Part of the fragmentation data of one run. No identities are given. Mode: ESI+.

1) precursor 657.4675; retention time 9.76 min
strong, above 30% of base peak | 589.474, 590.475
medium, 5-30% | 303.222, 377.257, 403.275, 591.486, 655.501
weak, below 5% | 275.176, 289.167, 290.197, 291.207, 293.202, 303.179, 317.244, 331.233, 351.250, 361.262, 372.196, 377.292, 378.261, 587.405, 589.345

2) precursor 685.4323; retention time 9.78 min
strong, above 30% of base peak | 685.431

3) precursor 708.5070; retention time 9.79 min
strong, above 30% of base peak | 495.264, 551.328, 552.325, 607.386, 608.399, 663.451
medium, 5-30% | 439.198, 496.159, 496.271, 497.265, 551.221, 553.318, 609.400, 639.480, 663.369, 664.452, 665.459, 705.534, 706.559, 708.505
weak, below 5% | 440.212, 663.305

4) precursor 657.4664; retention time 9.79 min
strong, above 30% of base peak | 589.478, 590.477
medium, 5-30% | 377.263, 403.273, 589.335, 591.423, 591.488
weak, below 5% | 289.210, 291.201, 301.217, 317.247, 374.321, 588.409, 590.346, 655.598

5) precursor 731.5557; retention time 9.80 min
strong, above 30% of base peak | 363.213, 686.435, 687.438
medium, 5-30% | 184.075, 364.218, 685.441, 688.436, 731.556
weak, below 5% | 688.331

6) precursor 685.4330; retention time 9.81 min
strong, above 30% of base peak | 685.432
weak, below 5% | 615.492

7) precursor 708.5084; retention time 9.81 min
strong, above 30% of base peak | 495.263, 551.326, 552.325, 607.388, 608.392, 663.453
medium, 5-30% | 439.203, 496.266, 551.203, 553.318, 609.398, 664.456, 708.510
weak, below 5% | 440.197, 607.272, 665.447

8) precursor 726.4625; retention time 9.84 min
strong, above 30% of base peak | 685.434, 686.437
medium, 5-30% | 687.440

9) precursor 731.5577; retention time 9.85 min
strong, above 30% of base peak | 363.214, 686.431, 687.440, 731.555
medium, 5-30% | 184.073, 364.211, 365.222, 661.540, 662.546, 687.309, 688.448
weak, below 5% | 317.178, 363.097, 363.136, 475.316, 590.462, 665.506, 685.443, 689.455, 729.563

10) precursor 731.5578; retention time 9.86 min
strong, above 30% of base peak | 363.214, 687.439, 731.549
medium, 5-30% | 184.076, 363.124, 364.215, 686.349, 686.440, 687.324, 688.444, 729.574
weak, below 5% | 161.133, 226.960, 349.201, 365.224, 665.504, 685.404, 688.368, 728.538

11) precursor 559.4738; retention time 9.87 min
strong, above 30% of base peak | 303.230
medium, 5-30% | 128.070, 158.970, 162.018, 186.129, 218.917, 219.069, 226.958, 249.175, 304.236, 557.476

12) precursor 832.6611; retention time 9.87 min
strong, above 30% of base peak | 832.662
medium, 5-30% | 158.966, 226.949, 647.524, 829.653, 830.636
weak, below 5% | 125.092, 160.114, 169.080, 169.126, 225.111, 253.138, 266.176, 279.144, 326.151, 643.500, 646.482, 647.470, 648.504, 685.414, 828.492, 829.545

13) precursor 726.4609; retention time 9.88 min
strong, above 30% of base peak | 685.432, 686.439
medium, 5-30% | 589.473, 687.441

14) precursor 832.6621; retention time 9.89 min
strong, above 30% of base peak | 832.663
medium, 5-30% | 226.946, 829.656, 830.643
weak, below 5% | 131.117, 158.961, 169.073, 184.072, 200.960, 225.110, 351.256, 468.310, 547.384, 604.480, 615.487, 645.489, 647.501, 648.553, 659.522, 829.520, 829.586, 830.505

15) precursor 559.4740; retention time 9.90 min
strong, above 30% of base peak | 158.967, 275.191, 303.235, 304.237, 557.470
medium, 5-30% | 191.065, 289.198, 302.243, 303.180, 369.345, 455.299

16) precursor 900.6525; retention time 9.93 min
strong, above 30% of base peak | 832.671, 833.652
medium, 5-30% | 158.968, 200.955, 216.921, 226.949, 251.162, 333.204, 605.485, 766.465, 830.647, 831.560, 832.435, 832.501, 832.604, 833.463, 834.692, 867.735, 897.648, 897.698, 898.621, 898.679

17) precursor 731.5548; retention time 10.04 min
strong, above 30% of base peak | 363.214, 731.551
medium, 5-30% | 158.963, 183.052, 184.072, 226.950, 315.225, 349.150, 349.202, 364.214, 604.423, 661.551, 666.516, 666.590, 667.342, 686.428, 687.435, 688.438, 728.537, 729.480, 729.544, 729.593

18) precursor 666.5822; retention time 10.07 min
strong, above 30% of base peak | 666.582
medium, 5-30% | 226.953, 325.220, 331.264, 375.287, 387.280, 599.502, 600.516, 603.479, 622.017, 663.537, 664.538
weak, below 5% | 200.955, 227.962, 236.231, 282.256, 283.133, 294.937, 297.125, 377.264, 383.264, 599.433

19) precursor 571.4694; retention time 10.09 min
strong, above 30% of base peak | 289.210, 317.242, 318.249
medium, 5-30% | 162.998, 226.951, 277.210, 278.207, 290.181, 290.213, 305.245, 568.577, 569.582, 571.478
weak, below 5% | 139.099, 165.013, 209.192, 311.304, 365.972

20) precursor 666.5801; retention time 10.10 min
strong, above 30% of base peak | 666.577
medium, 5-30% | 158.964, 200.948, 226.951, 296.195, 297.128, 298.143, 325.224, 326.208, 377.261, 379.287, 599.487, 599.543, 601.435, 602.485, 602.564, 622.015, 663.472, 664.439, 664.523, 664.576
weak, below 5% | 311.285

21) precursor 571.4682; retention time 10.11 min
strong, above 30% of base peak | 289.212, 317.244
medium, 5-30% | 277.203, 290.222, 305.242, 318.247, 571.473
weak, below 5% | 161.145, 162.054, 284.265, 291.216, 313.321, 318.188, 569.452, 569.571

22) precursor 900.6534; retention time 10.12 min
strong, above 30% of base peak | 226.953, 832.667, 833.627, 833.675
medium, 5-30% | 158.968, 216.924, 243.932, 264.278, 294.912, 362.917, 377.277, 582.878, 605.327, 606.388, 644.472, 829.703, 832.489, 833.561, 834.582, 834.664, 835.629, 898.670

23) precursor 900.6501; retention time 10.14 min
strong, above 30% of base peak | 832.658, 833.670
medium, 5-30% | 158.960, 226.951, 834.629, 900.641
weak, below 5% | 146.985, 289.219, 294.938, 645.471, 831.622, 832.408, 835.619, 835.664, 854.611, 855.685, 896.687, 897.714, 897.766, 898.666

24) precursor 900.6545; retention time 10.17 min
strong, above 30% of base peak | 832.666, 833.667
medium, 5-30% | 226.950, 834.672
weak, below 5% | 832.465, 897.703

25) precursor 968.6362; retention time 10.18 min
strong, above 30% of base peak | 832.666, 833.666
medium, 5-30% | 134.990, 226.955, 294.938, 685.427, 833.479, 833.540, 834.674, 835.680
weak, below 5% | 289.203, 311.854, 343.148, 375.229, 400.295, 481.206, 646.557, 832.338, 897.636, 932.680, 965.642, 966.818

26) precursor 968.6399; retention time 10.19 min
strong, above 30% of base peak | 832.664, 833.667
medium, 5-30% | 158.968, 226.950, 362.922, 832.444, 833.578, 834.673, 835.659
weak, below 5% | 95.071, 164.075, 216.897, 216.918, 284.907, 293.204, 294.949, 297.169, 500.185, 573.438, 832.398, 965.705, 966.643

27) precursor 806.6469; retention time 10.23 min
strong, above 30% of base peak | 264.267, 806.638
medium, 5-30% | 95.070, 146.987, 158.963, 184.072, 209.120, 226.951, 252.276, 264.214, 282.281, 373.158, 481.331, 603.531, 625.491, 630.604, 668.538, 668.578, 749.498, 803.595, 804.500, 804.632

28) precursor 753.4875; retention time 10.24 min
strong, above 30% of base peak | 617.511, 618.513
medium, 5-30% | 617.386, 619.529, 751.548
weak, below 5% | 146.977, 158.967, 389.265, 571.462, 572.468, 615.444, 695.457, 695.494

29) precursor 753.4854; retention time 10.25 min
strong, above 30% of base peak | 617.511, 618.511
medium, 5-30% | 158.965, 617.398, 619.470, 619.526
weak, below 5% | 247.090, 459.305, 619.427, 683.474

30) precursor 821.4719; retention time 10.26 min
strong, above 30% of base peak | 158.965, 226.955, 617.516
medium, 5-30% | 184.076, 203.093, 226.911, 227.935, 228.967, 451.287, 561.374, 562.380, 615.432, 617.432, 618.513, 817.424, 817.546, 817.615, 817.681, 818.628, 819.618
weak, below 5% | 273.256, 690.383

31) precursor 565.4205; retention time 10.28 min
strong, above 30% of base peak | 158.964, 197.079, 226.952
medium, 5-30% | 196.995, 198.076, 243.213, 302.300, 311.296, 329.327, 370.330, 496.857, 565.423

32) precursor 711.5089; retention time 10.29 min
strong, above 30% of base peak | 643.520, 644.516
medium, 5-30% | 200.950, 226.939, 327.225, 339.263, 357.157, 414.294, 431.318, 495.274, 496.258, 551.294, 551.331, 573.485, 607.371, 643.440, 645.519, 646.523, 708.490, 709.454, 709.527, 709.583

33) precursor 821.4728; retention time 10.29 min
strong, above 30% of base peak | 158.961, 226.952, 617.513
medium, 5-30% | 149.131, 158.930, 227.960, 247.097, 524.350, 561.385, 562.392, 615.432, 616.399, 616.465, 617.335, 618.493, 687.597, 817.649, 818.560, 818.640, 819.540, 819.605, 819.668

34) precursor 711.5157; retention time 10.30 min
strong, above 30% of base peak | 643.523, 644.534
medium, 5-30% | 176.069, 323.224, 327.236, 398.302, 431.310, 495.283, 551.295, 640.560, 642.564, 643.372, 643.436, 644.458, 645.539, 663.454, 708.566, 709.543
weak, below 5% | 109.057, 309.211, 332.184, 373.230

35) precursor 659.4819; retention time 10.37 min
strong, above 30% of base peak | 591.492
medium, 5-30% | 291.193, 313.290, 377.263, 406.288, 592.490, 593.506, 657.467, 657.546
weak, below 5% | 173.128, 207.168, 295.165, 327.226, 333.243, 348.232, 365.273, 377.200, 403.281, 404.274, 592.408, 656.548

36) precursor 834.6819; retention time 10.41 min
strong, above 30% of base peak | 834.677
medium, 5-30% | 226.951, 647.472, 647.508, 831.619, 832.609, 832.670
weak, below 5% | 146.983, 158.954, 225.106, 279.157, 281.177, 325.211, 362.935, 505.339, 647.426, 648.461, 649.506, 691.518, 701.586, 767.567, 832.515

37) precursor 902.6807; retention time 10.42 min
strong, above 30% of base peak | 834.681, 835.685
medium, 5-30% | 216.932, 226.951, 832.659, 833.605, 833.656, 836.620, 836.686, 837.696, 856.667, 899.712, 900.697
weak, below 5% | 309.207, 320.161, 321.238, 615.482, 645.476, 834.512, 835.466, 835.564, 882.974

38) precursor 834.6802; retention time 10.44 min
strong, above 30% of base peak | 834.685
medium, 5-30% | 226.951, 832.662
weak, below 5% | 107.971, 184.073, 226.905, 279.154, 303.228, 362.932, 401.236, 430.926, 603.486, 604.483, 616.505, 647.464, 647.502, 648.480, 648.526, 649.518, 831.550, 831.646, 832.482

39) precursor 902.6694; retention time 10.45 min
strong, above 30% of base peak | 834.680, 835.691
medium, 5-30% | 158.964, 226.957, 362.925, 430.915, 832.669, 833.657, 836.600, 836.691, 856.671, 899.674, 899.724
weak, below 5% | 216.920, 294.940, 643.457, 834.503, 835.481, 837.666, 857.664, 900.677

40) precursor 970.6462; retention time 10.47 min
strong, above 30% of base peak | 226.953, 834.677, 835.680
medium, 5-30% | 158.965, 200.953, 227.947, 228.955, 279.257, 294.940, 304.227, 326.889, 362.925, 430.900, 832.664, 833.591, 833.648, 835.524, 835.595, 836.674, 837.710, 967.643, 967.766

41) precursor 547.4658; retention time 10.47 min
strong, above 30% of base peak | 107.972, 181.096, 204.974, 289.216, 298.341, 334.899, 545.377, 545.492

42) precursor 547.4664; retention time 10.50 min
strong, above 30% of base peak | 547.466
medium, 5-30% | 218.108, 298.345, 545.344

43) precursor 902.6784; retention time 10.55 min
strong, above 30% of base peak | 226.950, 834.680, 835.686
medium, 5-30% | 135.110, 158.965, 216.920, 238.133, 362.925, 430.912, 629.440, 629.472, 645.462, 832.618, 832.674, 833.664, 836.646, 836.683, 837.700, 899.634, 899.677, 899.720, 900.711

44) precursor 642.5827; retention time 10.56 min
strong, above 30% of base peak | 642.577
medium, 5-30% | 200.955, 236.970, 262.062, 264.280, 277.156, 292.969, 317.246, 329.231, 575.503, 576.486, 640.451
weak, below 5% | 292.202, 640.508

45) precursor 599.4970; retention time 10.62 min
strong, above 30% of base peak | 317.243, 318.243
medium, 5-30% | 158.945, 158.968, 226.947, 260.906, 305.241, 317.198, 345.269
weak, below 5% | 123.115, 190.949, 200.950, 200.985, 216.930, 236.234, 258.966, 317.159, 346.282, 596.602, 597.515

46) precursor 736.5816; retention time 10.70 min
strong, above 30% of base peak | 668.589, 669.597
medium, 5-30% | 226.955, 294.938, 317.244, 363.215, 599.505, 670.606, 671.599, 733.521, 733.579, 734.455, 734.553
weak, below 5% | 211.089, 317.203, 351.233, 358.186, 365.232, 668.339, 668.404, 670.557, 736.576

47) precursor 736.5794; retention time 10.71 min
strong, above 30% of base peak | 668.588, 669.594
medium, 5-30% | 158.962, 184.078, 185.072, 226.948, 317.242, 318.253, 367.149, 669.463, 670.592, 733.558, 734.565
weak, below 5% | 337.148, 351.243, 365.234, 367.201, 368.181, 477.298, 643.543, 670.516, 734.461

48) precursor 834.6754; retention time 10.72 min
strong, above 30% of base peak | 226.951, 834.673
medium, 5-30% | 158.957, 180.977, 216.932, 218.913, 235.127, 277.213, 279.136, 282.146, 294.960, 303.227, 351.262, 362.928, 430.907, 603.469, 651.626, 767.621, 780.571, 831.583, 831.679, 832.644

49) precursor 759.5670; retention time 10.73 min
strong, above 30% of base peak | 184.073
medium, 5-30% | 146.979, 184.006, 200.932, 200.952, 211.090, 212.088, 216.926, 226.950, 352.887, 363.207, 388.238, 389.256, 505.340, 577.512, 689.614, 693.518, 756.572, 757.475, 757.536, 759.568
weak, below 5% | 391.207

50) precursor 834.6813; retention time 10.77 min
strong, above 30% of base peak | 226.952, 834.680
medium, 5-30% | 158.964, 184.078, 216.925, 233.151, 289.097, 294.925, 294.944, 317.255, 325.188, 362.879, 362.936, 430.913, 530.442, 575.382, 616.469, 703.529, 831.505, 831.572, 831.667, 832.684

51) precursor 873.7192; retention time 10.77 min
strong, above 30% of base peak | 158.965, 226.954, 873.713
medium, 5-30% | 160.965, 200.961, 321.194, 323.223, 351.210, 351.244, 575.504, 617.479, 668.590, 669.591, 740.562, 749.523, 808.684, 809.677, 869.717, 870.614, 870.721, 871.625, 871.687

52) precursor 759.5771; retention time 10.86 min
strong, above 30% of base peak | 184.072, 759.573
medium, 5-30% | 135.006, 183.024, 183.066, 226.953, 319.221, 352.886, 362.928, 367.310, 422.881, 477.319, 503.340, 505.348, 572.469, 578.518, 620.534, 673.523, 687.610, 755.534, 757.532, 757.593

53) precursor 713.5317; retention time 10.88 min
strong, above 30% of base peak | 645.541, 646.544
medium, 5-30% | 190.924, 226.952, 372.823, 431.323, 575.430, 642.580, 643.471, 643.559, 643.599, 644.589, 645.459, 646.420, 647.482, 647.544, 711.434, 713.534

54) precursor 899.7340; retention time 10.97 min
strong, above 30% of base peak | 351.250, 899.724
medium, 5-30% | 226.954, 323.209, 335.224, 362.922, 363.183, 559.398, 617.492, 643.492, 645.509, 647.517, 672.533, 834.600, 834.684, 835.597, 835.652, 895.690, 895.734, 896.658, 896.726, 897.685

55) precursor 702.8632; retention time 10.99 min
strong, above 30% of base peak | 226.952, 335.182
medium, 5-30% | 158.961, 336.184, 362.911
weak, below 5% | 294.943, 407.307

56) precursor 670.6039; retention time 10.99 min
strong, above 30% of base peak | 670.608
medium, 5-30% | 158.964, 226.945, 309.233, 321.211, 401.307, 602.407, 603.524, 604.537, 622.024, 627.575, 667.561, 668.543, 668.590

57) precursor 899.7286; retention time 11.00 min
strong, above 30% of base peak | 899.738
medium, 5-30% | 172.102, 226.953, 292.219, 321.228, 323.207, 324.231, 351.255, 601.445, 614.451, 615.435, 617.359, 617.478, 641.529, 643.491, 645.496, 834.655, 835.606, 895.662, 895.745, 896.743, 897.702

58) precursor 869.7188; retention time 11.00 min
strong, above 30% of base peak | 226.953, 869.721
medium, 5-30% | 158.963, 228.957, 253.113, 291.197, 294.936, 321.245, 322.244, 323.183, 323.216, 351.253, 362.914, 370.352, 571.486, 613.474, 614.487, 615.486, 616.503, 617.466, 703.554, 867.704

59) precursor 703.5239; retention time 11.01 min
strong, above 30% of base peak | 335.180, 703.524
medium, 5-30% | 226.952, 336.184
weak, below 5% | 337.184

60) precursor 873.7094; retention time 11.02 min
strong, above 30% of base peak | 226.954, 873.710
medium, 5-30% | 158.968, 321.237, 323.212, 324.219, 351.252, 551.516, 577.479, 615.478, 617.480, 618.467, 645.506, 670.603, 704.526, 869.700, 870.709, 871.529, 871.591, 871.678, 871.727
weak, below 5% | 294.937

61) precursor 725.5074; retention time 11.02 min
strong, above 30% of base peak | 339.154, 357.161
medium, 5-30% | 147.122, 358.167, 369.354, 656.590, 685.436, 725.506
weak, below 5% | 135.114, 207.224, 359.173, 370.356, 433.325, 657.600, 685.359, 686.439

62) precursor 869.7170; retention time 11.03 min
strong, above 30% of base peak | 869.715
medium, 5-30% | 158.967, 226.943, 293.204, 321.171, 321.255, 322.231, 323.226, 351.243, 362.930, 496.310, 572.470, 575.460, 585.447, 587.472, 613.458, 614.458, 615.489, 616.502, 617.453, 670.600, 867.647

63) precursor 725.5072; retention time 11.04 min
strong, above 30% of base peak | 339.151, 357.162
medium, 5-30% | 161.132, 340.164, 358.157, 369.341, 656.601, 685.424, 686.443, 725.508
weak, below 5% | 95.086, 109.106, 121.100, 135.116, 215.180, 226.943, 233.231, 339.096, 358.099, 657.540, 657.600

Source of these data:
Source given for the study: animalia
MS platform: maXis
Preparation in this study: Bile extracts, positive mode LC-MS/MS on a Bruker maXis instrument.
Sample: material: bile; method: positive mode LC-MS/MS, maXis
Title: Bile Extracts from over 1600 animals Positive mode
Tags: Bile Acids, Animals, Bile Salts
Repository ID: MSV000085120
